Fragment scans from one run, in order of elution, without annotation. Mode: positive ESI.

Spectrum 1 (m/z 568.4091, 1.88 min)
510.3552 ... 10000
184.0724 ... 2273
568.4059 ... 1725
492.3489 ... 429

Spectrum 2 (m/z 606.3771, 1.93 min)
606.3724 ... 10000
184.0726 ... 1610
548.3721 ... 1375
465.3291 ... 259
325.2090 ... 249
473.2599 ... 156
532.3324 ... 143
548.3060 ... 139
326.2053 ... 101
326.2239 ... 79
489.2318 ... 69
478.3336 ... 68
59.0619 ... 67
124.9976 ... 63
604.4569 ... 61
589.3329 ... 60
546.3835 ... 58
489.2462 ... 53

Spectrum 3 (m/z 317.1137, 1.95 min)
317.1160 ... 10000
257.2693 ... 1244
256.9618 ... 1063
268.2361 ... 676
300.2721 ... 632
87.0495 ... 231
267.2254 ... 202
258.1288 ... 199
183.1124 ... 167
83.0904 ... 163
285.1811 ... 157
282.2623 ... 156
57.0757 ... 140
59.0693 ... 119
88.0506 ... 116
243.1988 ... 96
95.0852 ... 90
81.0712 ... 84

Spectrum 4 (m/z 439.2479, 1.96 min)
267.2891 ... 10000
319.1917 ... 8948
285.2977 ... 5633
421.2887 ... 4902
439.2490 ... 3795
379.2191 ... 2240
266.2806 ... 2123
239.1486 ... 1711
240.1563 ... 1684
365.2618 ... 1588
135.0813 ... 1082
422.3346 ... 771
263.1293 ... 720
207.1022 ... 638
364.2566 ... 586
379.1419 ... 532
422.3669 ... 516
284.2898 ... 477

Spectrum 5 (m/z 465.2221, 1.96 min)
235.1487 ... 10000
331.1436 ... 6640
220.1237 ... 4646
213.0524 ... 4533
448.2484 ... 3780
259.0163 ... 3498
448.2323 ... 3370
237.1578 ... 2911
225.0675 ... 1902
186.9962 ... 1487
405.2201 ... 1459
299.1189 ... 1410
283.0578 ... 1219
119.0853 ... 1186
331.1718 ... 989
313.1352 ... 962
237.1718 ... 837
59.0628 ... 836

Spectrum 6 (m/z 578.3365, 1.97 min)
578.3370 ... 10000
282.2772 ... 3264
300.2895 ... 1765
88.1125 ... 1434
457.2118 ... 1185
518.2648 ... 811
520.3398 ... 723
529.3387 ... 638
437.3205 ... 607
518.2404 ... 361
449.1437 ... 336
519.3137 ... 331
279.1544 ... 309
533.2700 ... 274
149.0236 ... 193
315.2254 ... 188
548.2946 ... 185
548.3177 ... 185

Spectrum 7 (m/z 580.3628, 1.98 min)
580.3600 ... 10000
184.0717 ... 2637
522.3589 ... 1946
302.1426 ... 963
301.1388 ... 934
439.3039 ... 407
302.3047 ... 357

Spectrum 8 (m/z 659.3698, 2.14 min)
659.3710 ... 10000
129.1018 ... 6206
87.0551 ... 1049
618.1793 ... 305
128.1177 ... 251
553.2401 ... 216
657.2779 ... 190

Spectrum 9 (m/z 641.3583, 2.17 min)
641.3571 ... 10000
111.0920 ... 5850
464.3362 ... 426
624.3651 ... 370
623.2982 ... 329
605.3837 ... 324
581.2607 ... 317
301.1359 ... 314
605.3599 ... 284
464.3573 ... 213

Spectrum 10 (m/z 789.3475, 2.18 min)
511.2014 ... 10000
789.3475 ... 8999
301.1413 ... 2886
455.1381 ... 1724

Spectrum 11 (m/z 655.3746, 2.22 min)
301.2148 ... 10000
377.2679 ... 6155
301.1433 ... 5130
125.1069 ... 3755
535.4622 ... 1451
595.4138 ... 1355
398.2516 ... 1266
595.5117 ... 1161
436.3318 ... 1105
219.1717 ... 978
595.4824 ... 839
300.2731 ... 824
553.2554 ... 746
279.2110 ... 707
595.3752 ... 645
554.4547 ... 622
449.1463 ... 560
638.3293 ... 534

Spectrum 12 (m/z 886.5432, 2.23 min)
886.5359 ... 10000
845.6276 ... 2666
868.5385 ... 1017
355.2821 ... 497
184.0695 ... 353
826.5316 ... 334
850.5016 ... 296
850.5289 ... 263
826.5042 ... 224
832.5081 ... 182
356.2762 ... 173
842.5228 ... 150
826.4626 ... 140
630.3285 ... 115
400.3124 ... 115
356.2932 ... 104
828.5156 ... 99
826.5925 ... 86

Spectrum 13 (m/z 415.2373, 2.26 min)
295.1956 ... 10000
355.2174 ... 3035
119.0867 ... 534
313.2062 ... 308

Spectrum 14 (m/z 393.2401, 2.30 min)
393.2431 ... 10000
311.1748 ... 1405
333.2094 ... 606
149.0232 ... 548
310.1745 ... 487
151.0314 ... 459
59.0599 ... 334
150.0303 ... 271
311.2621 ... 220
375.3094 ... 214
361.2666 ... 210
352.1936 ... 208
169.0339 ... 108
376.2369 ... 107
81.0712 ... 75
158.0796 ... 70
167.0338 ... 54
375.3354 ... 54

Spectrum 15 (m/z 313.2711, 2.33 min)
149.0229 ... 10000
91.0551 ... 7456
295.1930 ... 4675
205.0842 ... 3318
239.0721 ... 1007
281.2498 ... 786
229.1466 ... 581
212.0933 ... 435

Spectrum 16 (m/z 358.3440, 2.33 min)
358.3426 ... 10000
341.0941 ... 9121
59.0626 ... 7886
256.9650 ... 1774
323.2903 ... 998
341.2610 ... 755
323.2638 ... 654
263.2398 ... 590
341.2379 ... 461
58.8890 ... 436
152.0580 ... 420
309.2469 ... 399
167.0904 ... 352
341.1992 ... 336
214.9497 ... 333
323.1782 ... 327
309.2816 ... 320
97.0694 ... 313

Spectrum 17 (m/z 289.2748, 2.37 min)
236.2083 ... 10000
254.2210 ... 8895
272.2468 ... 7672
254.1856 ... 4448
146.9136 ... 3381
107.0737 ... 2886
59.0616 ... 2858
218.1923 ... 2747
89.0692 ... 1755
88.1166 ... 1746

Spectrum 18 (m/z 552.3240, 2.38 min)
552.3267 ... 10000
496.3374 ... 9660
184.0726 ... 2068
88.1125 ... 1871
478.3342 ... 1406
535.2861 ... 848
494.2436 ... 814
476.2310 ... 711
535.3225 ... 660
494.3285 ... 543
494.3677 ... 543
186.0738 ... 381
104.1066 ... 365
455.1369 ... 304

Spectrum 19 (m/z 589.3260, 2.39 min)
589.3292 ... 10000
59.0628 ... 1045
459.3033 ... 599
571.3586 ... 350
311.2542 ... 339
531.2755 ... 92
546.3500 ... 57

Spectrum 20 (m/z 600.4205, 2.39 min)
301.1403 ... 10000
184.0726 ... 6444
415.2606 ... 4711
322.2752 ... 2609
583.4489 ... 1434
364.2654 ... 1192
570.2882 ... 970
104.1085 ... 901
133.0839 ... 802
88.1115 ... 733
540.2272 ... 654
582.4122 ... 452
177.1219 ... 437
89.0582 ... 428
510.3482 ... 423
301.2821 ... 407
301.2919 ... 407
177.1096 ... 374

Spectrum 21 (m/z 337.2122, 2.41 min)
59.0629 ... 10000
337.2144 ... 6816
279.0875 ... 342

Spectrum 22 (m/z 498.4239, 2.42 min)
498.4286 ... 10000
284.1774 ... 1686
285.1812 ... 1600
481.4060 ... 1581
283.1765 ... 1400
133.0863 ... 539
89.0610 ... 413
134.0910 ... 349
463.3830 ... 310
178.1162 ... 299
177.1117 ... 273
179.1219 ... 193
196.1284 ... 168
372.9569 ... 154
463.4223 ... 138
91.0658 ... 137
186.0759 ... 131
184.0695 ... 119

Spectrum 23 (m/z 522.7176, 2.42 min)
184.0745 ... 10000
459.2277 ... 8890
491.7967 ... 6526
504.3505 ... 4232
500.7881 ... 3323
507.3556 ... 2927
506.3647 ... 2923
492.2961 ... 2882
501.3086 ... 2473
104.1074 ... 1761
478.2355 ... 1421
477.2329 ... 1419
500.8175 ... 1163
501.2927 ... 873
88.1107 ... 732
341.3052 ... 720
258.1118 ... 626
136.9281 ... 608

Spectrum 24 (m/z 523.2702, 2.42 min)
523.2743 ... 10000
403.2166 ... 1702
59.0626 ... 779
506.3603 ... 763
501.8055 ... 494
184.0698 ... 385
185.0766 ... 329
463.2182 ... 294
459.2188 ... 270
235.1473 ... 258
460.2193 ... 225
492.8023 ... 186
341.2935 ... 155
331.1385 ... 153
505.3531 ... 142
492.2808 ... 140
479.2399 ... 138
463.2749 ... 136

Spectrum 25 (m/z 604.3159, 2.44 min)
604.3173 ... 10000
546.3551 ... 5635
487.2761 ... 2373
322.2151 ... 2007
321.2096 ... 1447
463.3452 ... 1282
569.3891 ... 393
544.2864 ... 341
326.3059 ... 281
104.1079 ... 249
602.4052 ... 179
587.3130 ... 177

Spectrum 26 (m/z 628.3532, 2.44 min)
628.3514 ... 10000
546.3561 ... 9541
487.2815 ... 3240
611.4745 ... 2564
465.2384 ... 2162
415.2491 ... 1402
568.3416 ... 1191
133.0856 ... 531
104.1081 ... 421
177.1083 ... 313
89.0613 ... 311

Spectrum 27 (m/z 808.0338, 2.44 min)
546.3536 ... 10000
808.0354 ... 2622
487.2790 ... 1857

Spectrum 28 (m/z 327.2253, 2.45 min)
327.2279 ... 10000
98.9846 ... 260
153.0705 ... 200
310.2798 ... 200
174.9908 ... 177
251.0090 ... 172
251.0500 ... 172
215.0198 ... 163
233.0305 ... 125
286.1722 ... 107
152.0604 ... 84
309.2364 ... 72
85.0660 ... 67
62.0612 ... 63
295.2655 ... 62
267.2727 ... 59
151.0605 ... 56
226.0722 ... 55

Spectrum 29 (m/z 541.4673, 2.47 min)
327.2035 ... 10000
328.2035 ... 9005
524.4255 ... 6139
133.0858 ... 3546
89.0601 ... 1862
177.1112 ... 1638
134.0894 ... 1005
221.1366 ... 668
483.3155 ... 633
239.1483 ... 584
283.1747 ... 487
481.1860 ... 474
90.0654 ... 445
437.1888 ... 432
222.1420 ... 406
284.1809 ... 331

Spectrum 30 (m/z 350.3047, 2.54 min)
350.3050 ... 10000
333.2889 ... 1196
309.2086 ... 1050
315.2786 ... 985
333.2369 ... 361
151.0979 ... 263
315.2169 ... 259
254.2501 ... 197
333.1928 ... 190
254.9095 ... 186
138.0437 ... 152
297.9212 ... 146
237.2191 ... 140
241.2368 ... 136
314.9257 ... 121
315.9296 ... 115
315.1524 ... 115
95.0845 ... 111

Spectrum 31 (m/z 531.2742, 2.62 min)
531.2742 ... 10000
119.0857 ... 4817
397.1988 ... 1255
133.0648 ... 1080
411.1788 ... 1061
263.1279 ... 984
307.1175 ... 571
235.1476 ... 327
243.1015 ... 230

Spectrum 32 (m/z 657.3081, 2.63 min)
640.3141 ... 10000
584.2493 ... 2827
637.3036 ... 1602
638.3012 ... 1475
583.2447 ... 1213
581.2456 ... 524
639.3093 ... 504
582.2408 ... 489
528.1888 ... 412
527.1879 ... 311

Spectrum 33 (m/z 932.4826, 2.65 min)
637.3049 ... 10000
654.3316 ... 5425
932.4818 ... 1490
581.2408 ... 951

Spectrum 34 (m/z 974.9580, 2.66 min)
637.3047 ... 10000
974.9586 ... 9058
659.2889 ... 6650
654.3316 ... 2028
581.2436 ... 1184
638.3092 ... 859
639.3118 ... 539
966.4434 ... 514
640.3098 ... 333

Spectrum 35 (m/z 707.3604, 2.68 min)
707.3604 ... 10000
71.0617 ... 1527
637.2906 ... 327
654.3157 ... 261
184.0705 ... 221
659.3003 ... 194
377.1342 ... 175
656.8282 ... 157
645.2578 ... 155
689.4465 ... 92
220.1668 ... 91
656.7722 ... 90
647.2239 ... 89
544.1685 ... 81
451.2396 ... 74
647.2941 ... 74
647.3694 ... 67

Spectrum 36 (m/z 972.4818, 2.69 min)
637.3058 ... 10000
972.4791 ... 3511
654.3325 ... 3337
581.2420 ... 1239
638.3110 ... 407

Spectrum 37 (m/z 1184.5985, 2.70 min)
531.2737 ... 10000
1184.6012 ... 6592
637.2991 ... 1741
548.3024 ... 886
654.3317 ... 707
397.2015 ... 511

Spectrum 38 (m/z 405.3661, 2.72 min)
405.3625 ... 10000
59.0616 ... 3062
295.1935 ... 978
347.2217 ... 734
347.2581 ... 490
388.3218 ... 345
59.0894 ... 202
388.1786 ... 173

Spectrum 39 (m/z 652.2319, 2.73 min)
635.2938 ... 10000
184.0739 ... 557
361.1568 ... 397

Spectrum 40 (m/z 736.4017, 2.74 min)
100.1110 ... 10000
618.1867 ... 5923
379.2814 ... 5736
380.2809 ... 3545
719.4364 ... 3530
380.3001 ... 2811
184.0727 ... 2552
676.2483 ... 2446
676.4373 ... 2446
185.0820 ... 2047
83.0881 ... 1714
677.4363 ... 1631
676.4263 ... 1468
676.2318 ... 1467
379.2617 ... 1343
406.2054 ... 1137
353.2595 ... 1061
640.0998 ... 952

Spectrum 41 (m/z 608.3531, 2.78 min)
467.3384 ... 10000
184.0732 ... 4268
341.3083 ... 956
313.1440 ... 824
548.3403 ... 455
591.3882 ... 441
425.3315 ... 374

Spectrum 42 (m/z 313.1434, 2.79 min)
149.0217 ... 10000
313.1474 ... 7422
91.0537 ... 6484
205.0839 ... 2900
271.9292 ... 906
281.2480 ... 776
212.1229 ... 548
121.0283 ... 446
59.0609 ... 391
212.1462 ... 379
212.0935 ... 337
193.1548 ... 322

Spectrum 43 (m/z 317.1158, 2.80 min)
317.1172 ... 10000
256.9655 ... 2505
299.1868 ... 783
159.0800 ... 444
300.1504 ... 392
88.1100 ... 189
98.9771 ... 100
85.1035 ... 93
281.2498 ... 84

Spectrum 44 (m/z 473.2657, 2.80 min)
473.2649 ... 10000
59.0625 ... 1855
306.1922 ... 659
305.1956 ... 446
184.0674 ... 219
406.3485 ... 217
456.2398 ... 115
195.0691 ... 113
88.1153 ... 101
301.1669 ... 93

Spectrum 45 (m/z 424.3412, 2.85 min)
424.3413 ... 10000
407.3188 ... 9985
315.2678 ... 3723
389.3087 ... 1848
297.2557 ... 1483
203.1764 ... 948
239.1486 ... 774
217.1957 ... 681
121.1009 ... 585
323.2195 ... 557
333.2841 ... 535
135.1172 ... 468
105.0717 ... 386
119.0856 ... 380
149.1319 ... 352
205.1963 ... 341
389.3441 ... 329
191.1821 ... 323

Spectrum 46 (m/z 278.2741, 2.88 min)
149.0227 ... 10000
158.0133 ... 5654
98.9727 ... 4358
218.0335 ... 3110
205.0857 ... 2944
243.1278 ... 1460
236.0887 ... 1438
97.0632 ... 1383
261.2443 ... 757
107.0669 ... 726
166.0785 ... 603

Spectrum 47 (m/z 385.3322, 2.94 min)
324.3262 ... 10000
59.0616 ... 7234
350.3055 ... 4592
368.3944 ... 3472
367.3039 ... 2229
367.3522 ... 1981
339.3329 ... 1904
368.2928 ... 1488
301.1365 ... 1345
88.1162 ... 970
349.3191 ... 966
335.2917 ... 946
324.3494 ... 930
95.0933 ... 756
81.0707 ... 698
121.1028 ... 568
368.3362 ... 496

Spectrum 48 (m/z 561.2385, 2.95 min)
561.2379 ... 10000
502.2994 ... 1243
391.1945 ... 155
476.3147 ... 85
104.1081 ... 80

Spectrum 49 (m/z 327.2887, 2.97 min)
327.2878 ... 10000
98.9838 ... 4228
174.9903 ... 3460
215.0231 ... 2937
251.0010 ... 2880
295.2640 ... 2879
251.0494 ... 1457
153.0684 ... 1391
310.3109 ... 1332
309.2970 ... 1257
152.0613 ... 1247
291.3079 ... 1220
233.0364 ... 1154
259.2454 ... 954
253.2491 ... 878
286.1839 ... 864
310.2291 ... 863
228.0889 ... 771

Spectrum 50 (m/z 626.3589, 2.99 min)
626.3585 ... 10000
88.1123 ... 1198
59.0638 ... 172
506.2940 ... 159
591.4788 ... 129
528.3909 ... 122
347.2523 ... 99
279.1470 ... 88
624.3706 ... 88
567.3666 ... 84
347.2825 ... 66

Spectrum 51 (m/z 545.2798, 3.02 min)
435.1689 ... 10000
545.2792 ... 4429
229.0023 ... 2482
183.0415 ... 945
379.1050 ... 859
165.0298 ... 320

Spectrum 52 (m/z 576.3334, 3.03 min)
576.3339 ... 10000
531.2708 ... 8897
388.3027 ... 2108
119.0857 ... 2061
397.2028 ... 1421
280.1622 ... 1365
263.1346 ... 1024
59.0624 ... 997
184.0667 ... 596
500.3540 ... 552
392.2999 ... 435
535.2351 ... 381
387.3086 ... 378
285.2460 ... 371
263.1211 ... 356
459.2726 ... 353
133.0645 ... 316
281.1564 ... 276

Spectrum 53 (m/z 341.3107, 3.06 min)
341.3094 ... 10000
59.0625 ... 4559
323.2275 ... 2467
247.0553 ... 1771
323.2557 ... 1045
265.0765 ... 977
309.2725 ... 959
229.0465 ... 949
301.1436 ... 946
165.0719 ... 840
152.0601 ... 751
295.3027 ... 656
324.2949 ... 621
185.1222 ... 593
214.9567 ... 533
281.2840 ... 518
85.0668 ... 503
299.2596 ... 472

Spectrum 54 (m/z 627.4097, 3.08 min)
219.1731 ... 10000
567.2487 ... 712
565.1994 ... 640
529.3878 ... 516
349.1758 ... 419
301.1367 ... 415
59.0635 ... 379

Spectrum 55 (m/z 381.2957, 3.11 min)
381.2947 ... 10000
102.1270 ... 1772
103.1318 ... 1144
349.2607 ... 498
364.3270 ... 452
363.3312 ... 451
364.2502 ... 282
349.3194 ... 276
349.2986 ... 249
103.0853 ... 240
252.0445 ... 235
88.1142 ... 194
335.3340 ... 163
150.0393 ... 145
121.0997 ... 130
279.1577 ... 99
265.2521 ... 96
206.0933 ... 85

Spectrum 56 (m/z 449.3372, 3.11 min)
449.3393 ... 10000
367.2838 ... 2881
59.0626 ... 2581
389.2610 ... 614
389.2806 ... 225
307.2458 ... 217
389.2403 ... 205
104.9938 ... 185
315.2365 ... 138
239.1501 ... 96
417.3295 ... 95
223.0981 ... 93
389.3100 ... 92
59.0377 ... 89

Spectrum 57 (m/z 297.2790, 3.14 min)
149.0223 ... 10000
150.0264 ... 7573
280.1627 ... 3669
206.0917 ... 2019
205.0865 ... 759
279.2694 ... 456
261.2624 ... 337
122.0321 ... 313

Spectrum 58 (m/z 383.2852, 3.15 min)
323.2263 ... 10000
301.1416 ... 3047
324.2297 ... 387
309.2126 ... 318
341.2394 ... 311

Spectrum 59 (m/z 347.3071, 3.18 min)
329.2922 ... 10000
330.2572 ... 2977
254.2458 ... 2321
329.2076 ... 1981
327.2881 ... 1975
287.1405 ... 1850
269.9744 ... 1794
255.2571 ... 1122
174.1253 ... 1081
59.0667 ... 979
312.3030 ... 965
286.9898 ... 925
284.8943 ... 922
133.0595 ... 840
71.0898 ... 614
109.1042 ... 570
86.1002 ... 507
68.0571 ... 450

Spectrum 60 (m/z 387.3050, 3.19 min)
327.2193 ... 10000
310.2754 ... 8618
59.0621 ... 4993
370.3329 ... 3441
327.2330 ... 2774
369.3195 ... 2210
239.2360 ... 2174
329.2653 ... 1854
60.0583 ... 1782
149.0706 ... 1716
327.0830 ... 1387
173.1309 ... 1344
269.1218 ... 1257
268.2703 ... 1255
370.3709 ... 984
72.0470 ... 976
345.2333 ... 949
149.0804 ... 936

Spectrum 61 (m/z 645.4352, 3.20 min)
301.1397 ... 10000
367.2848 ... 1482
301.0752 ... 616
504.3839 ... 575
585.3914 ... 425
525.3699 ... 348
585.4210 ... 309

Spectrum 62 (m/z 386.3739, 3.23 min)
59.0628 ... 10000
369.3744 ... 2077
351.3132 ... 1488
327.0775 ... 1047
369.2917 ... 890
327.2167 ... 768
369.3432 ... 742
369.2672 ... 593
351.2765 ... 579
345.2160 ... 574
309.2821 ... 543
326.2286 ... 418
291.3011 ... 395
95.0872 ... 301

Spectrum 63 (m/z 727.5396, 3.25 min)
667.5201 ... 10000
443.2694 ... 1890
727.5428 ... 1328
607.4979 ... 1217
309.2091 ... 1111
323.2266 ... 837
383.2498 ... 493

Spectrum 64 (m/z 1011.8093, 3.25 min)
1011.7977 ... 10000
667.5182 ... 7124
951.7173 ... 963
727.5472 ... 875
951.7975 ... 664
951.7678 ... 500
667.5573 ... 479
309.2136 ... 436
951.6690 ... 412
727.4763 ... 309
667.5881 ... 296
929.7260 ... 262

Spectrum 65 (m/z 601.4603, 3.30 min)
413.3197 ... 10000
543.3833 ... 4427
525.3730 ... 3996
59.0626 ... 3234
336.2907 ... 915
481.2154 ... 397

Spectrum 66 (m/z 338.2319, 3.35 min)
59.0620 ... 10000
60.0812 ... 1443
279.1630 ... 1248
60.0662 ... 1172
321.2614 ... 893
246.1891 ... 782
149.0251 ... 608
60.0594 ... 446
320.2631 ... 446
88.1126 ... 390
205.0870 ... 357

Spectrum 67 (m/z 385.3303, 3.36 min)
385.3322 ... 10000
59.0618 ... 1218
324.3351 ... 1152
324.3156 ... 637
368.3209 ... 559
367.3020 ... 558
88.1163 ... 444
367.3295 ... 418
349.3147 ... 408
81.0748 ... 393
283.9403 ... 368
102.1292 ... 294
349.2501 ... 272
325.3157 ... 262
131.0623 ... 250
159.1123 ... 184
289.9413 ... 124
71.0868 ... 123

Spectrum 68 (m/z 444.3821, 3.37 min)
444.3794 ... 10000
377.3038 ... 2047
427.3876 ... 1730
59.0628 ... 1270
321.2783 ... 955
427.3495 ... 865
345.2770 ... 848
185.1129 ... 828
409.3857 ... 770
335.3016 ... 696
426.3949 ... 629
409.3214 ... 616
315.2560 ... 608
395.3141 ... 605
384.2877 ... 597
363.3275 ... 580
301.1252 ... 528
426.3381 ... 471

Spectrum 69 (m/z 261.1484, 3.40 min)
98.9736 ... 10000
159.0386 ... 4620
158.9955 ... 2308
201.0707 ... 2165
160.0332 ... 1930
159.9929 ... 1544
139.9993 ... 1444
244.1491 ... 1431
141.0048 ... 544

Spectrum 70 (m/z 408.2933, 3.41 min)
391.2826 ... 10000
149.0222 ... 9009
408.2930 ... 4155
167.0339 ... 1528
279.1594 ... 1205
136.0417 ... 532
261.1440 ... 423
71.0870 ... 339

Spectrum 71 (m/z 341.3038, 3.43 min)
117.0174 ... 10000
323.2313 ... 8081
341.3069 ... 7997
309.2841 ... 7357
99.0071 ... 6826
229.0354 ... 4663
301.1328 ... 3565
57.0727 ... 2911
229.1422 ... 2721
71.0869 ... 2165
247.0581 ... 2018
228.0970 ... 1939
152.0603 ... 1900
323.3283 ... 1847
267.2708 ... 1679
265.0616 ... 1672
323.2078 ... 1385
236.9362 ... 1186

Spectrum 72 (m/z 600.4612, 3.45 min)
600.4559 ... 10000
177.0890 ... 1256
541.3297 ... 878
415.2579 ... 523
415.2265 ... 405
327.1819 ... 334
133.0885 ... 298
425.3227 ... 296
453.3578 ... 267
583.3987 ... 192
529.4349 ... 190
210.1120 ... 177
583.4622 ... 177
565.4204 ... 174
540.2125 ... 170
133.0607 ... 145
301.1451 ... 133
413.2679 ... 93

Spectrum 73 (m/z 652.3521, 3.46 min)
652.3562 ... 10000
88.1113 ... 1378
592.2053 ... 318
635.3714 ... 294
261.1091 ... 287
596.2946 ... 205
262.1581 ... 204
262.1124 ... 189
617.3865 ... 139
635.4498 ... 106
184.0753 ... 76
506.3579 ... 63
473.2607 ... 61

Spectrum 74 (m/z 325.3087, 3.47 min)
325.3126 ... 10000
284.2939 ... 3228
88.1160 ... 1311
275.2755 ... 1288
150.0246 ... 887
163.1533 ... 793
222.9484 ... 618
280.1675 ... 606
284.1734 ... 523
280.9611 ... 520
69.0732 ... 516
151.1443 ... 509
95.0852 ... 504
242.1904 ... 483
135.1142 ... 481
119.0874 ... 452
204.9440 ... 296
196.1084 ... 290

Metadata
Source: Mus musculus
Study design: Tibialis anterior muscle from wild type mice and mdx/mTR mice, a model of muscular dystrophy, was profiled by metabolomics and shotgun lipidomics. The two genotype groups (6 mice each) are compared.
This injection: genotype: mdx/mTR mutant; health: muscular dystrophy model; method: positive mode; material: tibialis anterior skeletal muscle
Dataset: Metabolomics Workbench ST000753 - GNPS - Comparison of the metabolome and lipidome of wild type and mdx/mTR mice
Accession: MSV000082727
